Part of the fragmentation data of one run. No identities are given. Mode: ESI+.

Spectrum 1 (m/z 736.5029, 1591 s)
736.5020 : 1000 / 701.4837 : 5 / 310.2822 : 8 / 309.2793 : 39

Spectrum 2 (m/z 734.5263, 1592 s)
734.5243 : 86 / 310.2819 : 220 / 309.2789 : 1000 / 95.0857 : 61 / 81.0695 : 55

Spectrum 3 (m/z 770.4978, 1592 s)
738.0051 : 149 / 737.5047 : 463 / 737.0027 : 915 / 736.5012 : 1000

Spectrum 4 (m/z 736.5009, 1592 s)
736.5015 : 1000 / 310.2827 : 11 / 309.2794 : 50

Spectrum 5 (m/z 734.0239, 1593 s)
734.0226 : 81 / 310.2827 : 239 / 309.2788 : 1000 / 287.1464 : 37 / 271.1511 : 39 / 95.0853 : 48
69.0697 : 41

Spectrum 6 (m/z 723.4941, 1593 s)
723.4937 : 1000 / 722.9770 : 39 / 722.4856 : 28

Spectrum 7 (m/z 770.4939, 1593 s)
738.0060 : 136 / 737.5046 : 379 / 737.0029 : 780 / 736.5012 : 1000

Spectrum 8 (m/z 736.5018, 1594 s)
736.5013 : 1000 / 310.2826 : 13 / 309.2790 : 49

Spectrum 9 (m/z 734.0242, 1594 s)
734.0218 : 51 / 311.2842 : 31 / 310.2818 : 232 / 309.2789 : 1000 / 271.1525 : 44 / 95.0857 : 35
81.0695 : 31 / 69.0693 : 37

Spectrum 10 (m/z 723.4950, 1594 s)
723.4932 : 1000 / 721.4970 : 23 / 309.2777 : 33 / 283.2631 : 23

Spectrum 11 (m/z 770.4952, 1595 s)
738.5094 : 49 / 738.0042 : 123 / 737.5037 : 440 / 737.0024 : 929 / 736.5009 : 1000

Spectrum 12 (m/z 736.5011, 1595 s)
736.5019 : 1000 / 310.2821 : 16 / 309.2792 : 57

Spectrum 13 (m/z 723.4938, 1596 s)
723.4948 : 1000 / 309.2791 : 17 / 283.2637 : 14

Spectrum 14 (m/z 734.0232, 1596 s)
734.0242 : 63 / 311.2846 : 31 / 310.2822 : 241 / 309.2787 : 1000 / 271.1511 : 40 / 95.0859 : 36
93.0699 : 33 / 83.0855 : 33 / 69.0698 : 44

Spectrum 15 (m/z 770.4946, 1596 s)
738.5070 : 57 / 738.0077 : 135 / 737.5062 : 396 / 737.0033 : 875 / 736.5022 : 1000

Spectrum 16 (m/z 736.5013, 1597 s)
736.5021 : 1000 / 310.2833 : 16 / 309.2798 : 54

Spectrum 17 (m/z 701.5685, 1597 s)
701.5684 : 1000 / 632.4706 : 10 / 631.4659 : 23 / 226.9508 : 15

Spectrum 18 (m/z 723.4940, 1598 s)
723.4938 : 1000 / 721.5090 : 10 / 310.2837 : 10 / 309.2788 : 15 / 283.2633 : 21

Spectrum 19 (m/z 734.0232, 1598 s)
734.0226 : 63 / 731.9845 : 40 / 731.4807 : 41 / 699.4647 : 31 / 310.2830 : 221 / 309.2793 : 1000
271.1508 : 38 / 95.0861 : 47 / 83.0859 : 37 / 81.0693 : 38 / 69.0694 : 55

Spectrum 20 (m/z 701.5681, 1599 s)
701.5689 : 1000 / 632.4720 : 9 / 631.4680 : 18 / 226.9503 : 8

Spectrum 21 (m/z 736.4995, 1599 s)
736.5018 : 1000 / 310.2832 : 12 / 309.2790 : 52

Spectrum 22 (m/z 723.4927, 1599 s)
723.4938 : 1000 / 721.4995 : 8 / 310.2833 : 8 / 309.2792 : 20 / 284.2671 : 8 / 283.2635 : 23

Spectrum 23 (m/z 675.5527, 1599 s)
675.5532 : 1000 / 265.9626 : 52

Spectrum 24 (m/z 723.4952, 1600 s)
723.4946 : 1000 / 309.2797 : 16 / 284.2689 : 7 / 283.2632 : 20

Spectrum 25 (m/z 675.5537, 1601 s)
675.5533 : 1000 / 265.9631 : 52 / 226.9516 : 30

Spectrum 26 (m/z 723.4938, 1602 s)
723.4930 : 1000 / 309.2787 : 14 / 283.2624 : 24

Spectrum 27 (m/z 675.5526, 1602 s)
675.5526 : 1000 / 265.9624 : 78 / 226.9507 : 38 / 90.9761 : 31

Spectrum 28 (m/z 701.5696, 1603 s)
701.5681 : 1000 / 226.9521 : 13 / 90.9765 : 7

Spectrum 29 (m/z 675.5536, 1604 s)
675.5519 : 1000 / 265.9626 : 116 / 226.9521 : 73

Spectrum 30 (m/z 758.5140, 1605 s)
758.5149 : 1000 / 723.9938 : 41 / 723.4951 : 36 / 309.2786 : 45

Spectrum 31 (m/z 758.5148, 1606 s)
758.5142 : 1000 / 756.0342 : 11 / 723.9942 : 9 / 723.4938 : 13 / 310.2825 : 12 / 309.2786 : 42

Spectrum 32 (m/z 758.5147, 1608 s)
758.5148 : 1000 / 756.5382 : 7 / 310.2827 : 11 / 309.2793 : 45

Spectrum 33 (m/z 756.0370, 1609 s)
756.0352 : 91 / 310.2827 : 197 / 309.2790 : 1000

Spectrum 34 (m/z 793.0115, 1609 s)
760.0193 : 135 / 759.5185 : 452 / 759.0161 : 912 / 758.5143 : 1000

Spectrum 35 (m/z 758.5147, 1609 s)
758.5159 : 1000 / 756.5370 : 6 / 310.2827 : 16 / 309.2796 : 56

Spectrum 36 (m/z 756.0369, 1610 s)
756.0388 : 154 / 310.2823 : 209 / 309.2793 : 1000 / 69.0698 : 51

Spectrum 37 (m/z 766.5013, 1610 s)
766.5017 : 1000 / 766.0255 : 193 / 765.5233 : 228

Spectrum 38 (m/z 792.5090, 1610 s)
760.5198 : 38 / 760.0191 : 135 / 759.5189 : 397 / 759.0168 : 907 / 758.5153 : 1000

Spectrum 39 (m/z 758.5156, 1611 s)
758.5152 : 1000 / 310.2826 : 21 / 309.2792 : 73

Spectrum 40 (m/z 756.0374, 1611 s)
756.0372 : 97 / 310.2834 : 207 / 309.2796 : 1000 / 95.0859 : 33 / 83.0857 : 41 / 81.0699 : 46
69.0698 : 47

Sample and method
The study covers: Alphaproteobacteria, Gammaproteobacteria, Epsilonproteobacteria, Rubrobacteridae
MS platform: maXis
Extract: acetone extract of biomass
Method: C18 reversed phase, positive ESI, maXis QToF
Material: bacterial cells
Study: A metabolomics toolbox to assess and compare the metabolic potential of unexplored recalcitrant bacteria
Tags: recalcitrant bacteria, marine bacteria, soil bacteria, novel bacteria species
